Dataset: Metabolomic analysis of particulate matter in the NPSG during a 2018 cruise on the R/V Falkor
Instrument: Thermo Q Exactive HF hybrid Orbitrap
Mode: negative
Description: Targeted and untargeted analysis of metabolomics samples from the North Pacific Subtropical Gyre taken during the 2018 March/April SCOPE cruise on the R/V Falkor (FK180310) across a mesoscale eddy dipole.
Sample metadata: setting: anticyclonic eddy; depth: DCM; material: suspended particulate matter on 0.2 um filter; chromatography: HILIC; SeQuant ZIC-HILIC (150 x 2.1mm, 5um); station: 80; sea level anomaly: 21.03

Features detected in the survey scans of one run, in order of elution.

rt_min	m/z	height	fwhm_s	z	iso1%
6.31	60.870	5.2e5	8	-	-
6.31	191.056	1.1e5	21	-	-
6.33	105.045	5.0e5	7	-	-
6.33	171.067	4.9e5	7	-	-
6.33	163.062	4.3e5	6	-	-
6.33	134.035	4.0e5	6	-	-
6.33	65.997	3.1e5	17	-	-
6.33	136.051	3.1e5	11	-	-
6.33	93.008	1.9e5	17	-	-
6.33	96.056	1.7e5	7	-	-
6.33	336.328	1.3e5	30	-	-
6.33	111.019	1.1e5	29	-	-
6.34	92.024	3.5e5	9	-	-
6.34	157.051	3.1e5	7	-	-
6.34	111.044	1.4e5	32	-	-
6.34	114.019	1.3e5	16	-	-
6.36	120.056	5.1e5	5	-	-
6.36	131.035	3.9e5	9	-	-
6.36	148.051	3.4e5	9	-	-
6.36	133.051	3.0e5	9	-	-
6.36	66.009	2.3e5	7	-	-
6.36	124.051	2.3e5	21	-	-
6.36	122.035	2.0e5	36	-	-
6.36	162.067	1.9e5	11	-	-
6.36	110.035	1.7e5	12	-	-
6.36	146.071	1.3e5	7	-	-
6.36	95.024	1.2e5	16	-	-
6.36	214.080	9.9e4	17	-	-
6.36	125.035	9.9e4	7	-	-
6.36	185.118	7.7e4	8	-	-
6.38	111.055	2.3e5	7	-	-
6.41	61.027	2.7e5	36	-	-
6.41	117.055	1.4e5	44	-	-
6.42	114.935	4.7e5	13	-	-
6.44	194.905	6.9e5	70	-	-
6.44	61.036	2.3e5	31	-	-
6.44	78.918	1.1e5	8	-	-
6.44	238.949	9.5e4	5	-	-
6.45	166.050	1.3e5	14	-	-
6.48	315.146	1.5e5	29	-	-
6.48	125.060	1.3e5	19	-	-
6.48	345.156	1.1e5	27	-	-
6.50	129.055	5.2e5	84	-	-
6.50	96.056	1.0e5	10	-	-
6.52	205.108	1.1e5	27	-	-
6.52	203.056	1.1e5	8	-	-
6.52	199.097	1.0e5	7	-	-
6.52	190.974	9.5e4	5	-	-
6.53	114.935	4.3e5	5	-	-
6.53	311.169	1.0e5	11	-	-
6.55	127.039	3.4e5	179	-	-
6.56	121.028	1.8e5	20	-	-
6.56	227.349	1.5e5	10	-	-
6.56	80.011	1.5e5	33	-	-
6.56	157.086	1.4e5	12	-	-
6.56	243.160	7.6e4	5	-	-
6.58	65.013	5.9e5	5	-	-
6.58	68.013	4.7e5	6	-	-
6.58	82.029	4.3e5	7	-	-
6.58	65.997	3.3e5	8	-	-
6.58	95.024	2.6e5	6	-	-
6.58	122.035	2.2e5	9	-	-
6.58	110.035	2.2e5	13	-	-
6.58	162.067	1.8e5	17	-	-
6.58	114.019	1.8e5	8	-	-
6.58	99.019	1.6e5	18	-	-
6.58	113.035	1.3e5	10	-	-
6.58	198.078	1.2e5	10	-	-
6.58	301.130	1.1e5	13	-	-
6.58	149.046	1.1e5	6	-	-
6.58	134.071	8.6e4	10	-	-
6.59	138.066	2.1e5	9	-	-
6.59	124.051	1.9e5	12	-	-
6.59	111.055	1.8e5	20	-	-
6.59	108.019	1.5e5	7	-	-
6.59	299.150	1.3e5	8	-	-
6.61	245.139	1.2e5	20	-	-
6.62	114.935	4.7e5	10	-	-
6.62	151.045	2.1e5	16	-	-
6.62	100.039	1.1e5	14	-	-
6.64	165.019	1.7e5	18	-	-
6.64	111.044	1.3e5	6	-	-
6.64	97.040	1.2e5	20	-	-
6.65	60.870	6.8e5	15	-	-
6.65	61.017	6.8e5	8	-	-
6.65	133.015	3.8e5	14	-	-
6.65	227.352	2.1e5	36	-	-
6.65	83.049	1.5e5	27	-	-
6.65	230.015	9.9e4	6	-	-
6.67	136.012	1.7e5	6	-	-
6.67	75.008	1.7e5	56	-	-
6.67	331.140	1.3e5	29	-	-
6.67	133.984	1.1e5	31	-	-
6.68	319.140	8.5e4	10	-	-
6.71	263.114	2.5e5	53	-	-
6.73	190.022	1.9e5	19	-	-
6.73	172.023	1.7e5	17	-	-
6.73	151.039	1.4e5	18	-	-
6.73	143.034	1.2e5	7	-	-
6.73	247.082	1.2e5	14	-	-
6.73	199.097	1.1e5	11	-	-
6.74	172.957	4.1e5	116	-	-
6.74	65.013	1.7e5	4	-	-
6.76	101.034	1.4e5	35	-	-
6.77	60.870	6.3e5	11	-	-
6.79	303.145	1.7e5	27	-	-
6.79	329.161	1.2e5	16	-	-
6.80	60.974	1.9e5	25	-	-
6.80	61.009	1.9e5	22	-	-
6.80	299.150	7.3e4	8	-	-
6.85	123.901	1.5e5	133	-	-
6.86	61.036	2.0e5	16	-	-
6.88	125.060	7.6e4	8	-	-
6.91	114.935	4.9e5	13	-	-
6.91	80.964	3.1e5	25	-	-
6.91	114.019	1.2e5	22	-	-
6.91	215.074	9.4e4	6	-	-
6.92	151.025	2.2e5	17	-	-
6.96	61.001	5.4e5	6	-	-
6.96	180.957	2.4e5	6	-	-
6.97	60.870	5.7e5	5	-	-
6.97	92.024	4.2e5	6	-	-
6.97	105.045	4.0e5	6	-	-
6.97	163.062	4.0e5	3	-	-
6.97	120.056	3.9e5	6	-	-
6.97	148.051	3.9e5	6	-	-
6.97	65.013	3.6e5	21	-	-
6.97	136.051	3.6e5	9	-	-
6.97	171.067	3.6e5	17	-	-
6.97	81.045	3.4e5	8	-	-
6.97	134.035	3.4e5	6	-	-
6.97	121.051	3.3e5	11	-	-
6.97	157.051	3.3e5	4	-	-
6.97	68.013	3.2e5	16	-	-
6.97	186.078	2.8e5	7	-	-
6.97	107.024	2.7e5	5	-	-
6.97	175.061	2.6e5	37	-	-
6.97	122.035	2.5e5	5	-	-
6.97	111.055	2.5e5	11	-	-
6.97	138.066	2.5e5	10	-	-
6.97	144.056	2.2e5	5	-	-
6.97	162.067	2.1e5	6	-	-
6.97	133.051	2.1e5	5	-	-
6.97	137.035	1.8e5	6	-	-
6.97	124.051	1.7e5	9	-	-
6.97	95.024	1.3e5	14	-	-
6.97	121.040	1.3e5	18	-	-
6.97	83.049	1.1e5	29	-	-
6.97	191.056	1.1e5	15	-	-
6.97	206.075	9.0e4	18	-	-
6.99	130.040	3.6e5	5	-	-
6.99	61.027	2.7e5	14	-	-
6.99	235.082	1.7e5	51	-	-
6.99	171.138	1.6e5	91	-	-
6.99	247.082	1.2e5	19	-	-
7.00	61.017	4.9e5	7	-	-
7.00	168.004	2.3e5	11	-	-
7.00	391.198	1.3e5	17	-	-
7.00	199.097	1.0e5	6	-	-
7.00	169.086	9.0e4	12	-	-
7.02	249.098	1.4e5	133	-	-
7.02	116.071	1.3e5	14	-	-
7.03	82.953	8.9e4	4	-	-
7.05	157.086	1.4e5	8	-	-
7.05	157.015	1.3e5	14	-	-
7.05	570.947	8.6e4	5	-	-
7.05	325.184	7.4e4	6	-	-
7.06	82.029	3.7e5	11	-	-
7.06	189.077	2.3e5	11	-	-
7.06	186.078	1.8e5	6	-	-
7.06	172.976	1.6e5	60	-	-
7.06	125.035	1.3e5	4	-	-
7.08	173.045	7.0e5	158	-	-
7.08	114.935	4.6e5	5	-	-
7.08	124.121	2.1e5	16	-	-
7.08	137.940	1.1e5	21	-	-
7.08	227.201	1.1e5	10	-	-
7.09	166.054	6.0e5	58	-	-
7.09	161.045	4.3e5	50	-	-
7.09	261.098	1.4e5	8	-	-
7.09	257.140	1.2e5	7	-	-
7.11	60.957	2.1e5	9	-	-
7.11	60.973	1.5e5	8	-	-
7.11	331.177	1.3e5	25	-	-
7.11	255.088	9.1e4	11	-	-
7.12	134.960	2.1e5	83	-	-
7.12	133.984	1.8e5	35	-	-
7.12	61.010	1.8e5	38	-	-
7.12	190.974	1.5e5	24	-	-
7.12	213.073	1.1e5	7	-	-
7.14	114.935	4.4e5	5	-	-
7.17	60.869	4.1e5	6	-	-
7.17	107.043	2.3e5	6	-	-
7.17	124.051	1.6e5	9	-	-
7.17	146.072	1.1e5	8	-	-
7.19	61.027	2.5e5	11	-	-
7.22	135.944	3.7e5	57	-	-
7.22	129.018	3.3e5	181	-	-
7.22	304.681	2.3e5	7	-	-
7.22	60.974	1.7e5	10	-	-
7.22	306.678	1.6e5	6	-	-
7.23	114.935	4.8e5	50	-	-
7.25	60.967	6.5e5	6	-	-
7.25	155.001	4.0e5	22	-	-
7.25	89.023	1.5e5	26	-	-
7.25	275.150	1.1e5	11	-	-
7.25	245.140	1.1e5	18	-	-
7.25	111.044	1.0e5	17	-	-
7.26	332.860	1.5e5	16	-	-
7.28	80.011	1.4e5	23	-	-
7.29	187.083	1.2e5	11	-	-
7.31	60.869	5.6e5	7	-	-
7.31	144.077	1.7e5	5	-	-
7.31	171.847	1.4e5	35	-	-
7.32	119.034	1.1e5	15	-	-
7.34	254.882	4.8e5	58	-	-
7.34	299.685	3.1e5	39	-	-
7.34	61.027	3.0e5	18	-	-
7.34	227.349	2.1e5	25	-	-
7.35	249.098	1.0e5	6	-	-
7.37	60.870	5.8e5	7	-	-
7.37	181.842	1.9e5	28	-	-
7.38	61.115	6.1e5	16	-	-
7.38	80.929	9.5e4	16	-	-
7.40	105.045	4.9e5	8	-	-
7.40	134.035	4.4e5	8	-	-
7.40	171.067	3.8e5	5	-	-
7.40	131.035	3.2e5	10	-	-
7.40	157.051	3.2e5	4	-	-
7.40	133.051	3.1e5	13	-	-
7.40	162.067	2.0e5	8	-	-
7.40	205.901	1.9e5	45	-	-
7.40	186.078	1.8e5	6	-	-
7.40	96.056	1.5e5	9	-	-
7.41	82.029	4.3e5	6	-	-
7.41	150.066	3.7e5	12	-	-
7.41	92.024	3.5e5	10	-	-
7.41	163.062	3.1e5	8	-	-
7.41	68.013	2.7e5	10	-	-
7.41	61.009	2.2e5	24	-	-
7.41	124.051	1.8e5	5	-	-
7.41	125.035	1.7e5	11	-	-
7.41	61.004	1.5e5	32	-	-
7.41	78.905	1.4e5	5	-	-
7.41	60.016	1.4e5	7	-	-
7.41	172.062	1.3e5	6	-	-
7.41	97.040	1.1e5	7	-	-
7.41	190.974	8.6e4	6	-	-
7.43	167.851	3.7e5	34	-	-
7.44	121.099	1.5e5	8	-	-
7.46	267.736	1.2e5	4	-	-
7.46	80.902	1.1e5	15	-	-
7.47	169.849	4.6e5	36	-	-
7.47	78.931	1.1e5	12	-	-
7.47	185.154	1.0e5	59	-	-
7.49	390.822	3.0e5	31	-	-
7.49	101.034	1.6e5	21	-	-
7.49	307.678	1.5e5	30	-	-
7.49	394.818	1.5e5	7	-	-
7.49	103.039	1.5e5	9	-	-
7.49	258.814	8.5e4	16	-	-
7.51	305.679	6.4e5	38	-	-
7.51	252.884	3.6e5	60	-	-
7.51	158.844	3.0e5	49	-	-
7.51	162.840	2.8e5	49	-	-
7.51	227.352	2.1e5	48	-	-
7.51	113.060	1.2e5	9	-	-
7.52	221.896	1.6e5	40	-	-
7.52	315.145	7.9e4	8	-	-
7.54	61.036	2.2e5	55	-	-
7.57	61.009	2.0e5	42	-	-
7.60	60.957	2.8e5	51	-	-
7.60	179.844	2.2e5	29	-	-
7.60	306.678	1.8e5	31	-	-
7.61	347.172	1.2e5	6	-	-
7.61	84.008	1.2e5	18	-	-
7.63	394.818	1.6e5	9	-	-
7.63	60.979	1.5e5	23	-	-
7.64	132.983	6.4e5	74	-	-
7.64	105.045	5.2e5	11	-	-
7.64	82.029	5.0e5	7	-	-
7.64	120.056	4.1e5	7	-	-
7.64	148.051	4.1e5	9	-	-
7.64	123.055	4.1e5	11	-	-
7.64	130.040	3.9e5	6	-	-
7.64	68.013	3.7e5	23	-	-
7.64	118.040	3.7e5	6	-	-
7.64	131.035	3.1e5	9	-	-
7.64	65.997	3.1e5	21	-	-
7.64	136.051	2.9e5	18	-	-
7.64	61.027	2.7e5	20	-	-
7.64	163.062	2.5e5	15	-	-
7.64	138.066	2.2e5	13	-	-
7.64	296.689	2.2e5	6	-	-
7.64	122.035	1.6e5	5	-	-
7.64	146.071	1.6e5	18	-	-
7.64	93.008	1.6e5	5	-	-
7.64	111.019	1.5e5	9	-	-
7.64	117.055	9.5e4	5	-	-
7.66	392.820	4.5e5	28	-	-
7.66	298.686	2.2e5	18	-	-
7.66	227.350	2.2e5	27	-	-
7.66	187.061	1.9e5	44	-	-
7.66	275.114	1.6e5	29	-	-
7.66	113.060	1.4e5	18	-	-
7.66	60.016	1.4e5	11	-	-
7.66	249.098	1.4e5	14	-	-
7.66	317.161	1.4e5	44	-	-
7.66	305.124	1.0e5	13	-	-
7.67	110.035	2.2e5	30	-	-
7.67	237.124	1.7e5	36	-	-
7.67	136.076	1.6e5	24	-	-
7.67	302.682	1.6e5	39	-	-
7.67	137.940	1.2e5	22	-	-
7.69	60.870	6.1e5	14	-	-
7.69	66.009	2.1e5	6	-	-
7.69	147.066	1.5e5	13	-	-
7.69	128.034	1.2e5	13	-	-
7.69	165.019	9.6e4	15	-	-
7.70	90.970	4.9e5	73	-	-
7.70	82.040	4.2e5	16	-	-
7.70	94.913	3.1e5	25	-	-
7.70	150.066	2.7e5	10	-	-
7.70	108.019	1.2e5	5	-	-
7.70	125.035	8.6e4	12	-	-
7.72	218.896	1.2e5	32	-	-
7.73	61.027	2.6e5	8	-	-
7.75	61.004	1.9e5	20	-	-
7.75	271.119	1.0e5	6	-	-
7.75	330.862	8.0e4	10	-	-
7.76	119.034	1.8e5	42	-	-
7.76	133.984	1.6e5	30	-	-
7.76	335.172	1.3e5	18	-	-
7.76	157.015	1.1e5	13	-	-
7.76	206.075	1.0e5	17	-	-
7.78	65.013	5.0e5	5	-	-
7.78	124.051	2.5e5	14	-	-
7.78	95.024	2.5e5	13	-	-
7.78	111.055	2.4e5	18	-	-
7.78	98.024	1.8e5	55	-	-
7.78	90.009	1.2e5	11	-	-
7.79	346.872	1.7e5	11	-	-
7.79	103.039	1.6e5	20	-	-
7.79	257.103	1.2e5	11	-	-
7.79	83.049	1.1e5	19	-	-
7.81	75.993	5.4e5	63	-	-
7.81	60.967	1.7e5	6	-	-
7.81	116.928	1.3e5	16	-	-
7.81	256.236	1.3e5	27	-	-
7.82	253.093	2.8e5	15	-	-
7.82	134.981	1.9e5	31	-	-
7.84	259.732	2.9e5	9	-	-
7.84	220.767	2.0e5	15	-	-
7.84	348.870	1.1e5	7	-	-
7.84	263.740	8.8e4	4	-	-
7.84	101.034	7.5e4	12	-	-
7.86	224.763	3.3e5	38	-	-
7.86	123.901	2.1e5	18	-	-
7.86	261.730	1.7e5	12	-	-
7.86	60.974	1.6e5	41	-	-
7.86	255.736	1.4e5	10	-	-
7.86	226.761	1.2e5	8	-	-
7.86	151.039	9.8e4	14	-	-
7.87	222.765	4.3e5	15	-	-
7.89	76.990	5.9e5	79	-	-
7.89	257.734	3.3e5	12	-	-
7.90	160.842	5.2e5	53	-	-
7.90	135.894	2.3e5	25	-	-
7.90	213.784	2.2e5	15	-	-
7.90	211.786	1.0e5	10	-	-
7.92	180.812	2.1e5	18	-	-
7.93	60.016	9.9e4	8	-	-
7.95	60.870	4.6e5	13	-	-
7.95	178.815	4.3e5	16	-	-
7.95	265.738	1.3e5	11	-	-
7.95	195.811	1.1e5	5	-	-
7.95	152.947	7.1e4	8	-	-
7.96	65.013	5.6e5	6	-	-
7.96	92.024	4.7e5	5	-	-
7.96	176.817	2.7e5	18	-	-
7.96	96.911	2.5e5	4	-	-
7.96	171.067	2.5e5	5	-	-
7.96	107.024	1.7e5	4	-	-
7.96	198.078	1.2e5	5	-	-
7.96	132.899	9.3e4	25	-	-
7.96	199.805	7.0e4	5	-	-
7.96	168.004	6.4e4	8	-	-
7.98	91.029	5.6e5	5	-	-
7.98	148.051	3.6e5	5	-	-
7.98	136.051	3.3e5	5	-	-
7.98	130.040	3.2e5	6	-	-
7.98	120.056	3.2e5	5	-	-
7.98	157.051	3.1e5	5	-	-
7.98	121.051	3.1e5	5	-	-
7.98	92.927	3.0e5	5	-	-
7.98	133.051	2.8e5	4	-	-
7.98	118.040	2.6e5	5	-	-
7.98	131.035	2.6e5	4	-	-
7.98	150.066	2.1e5	9	-	-
7.98	146.071	1.6e5	5	-	-
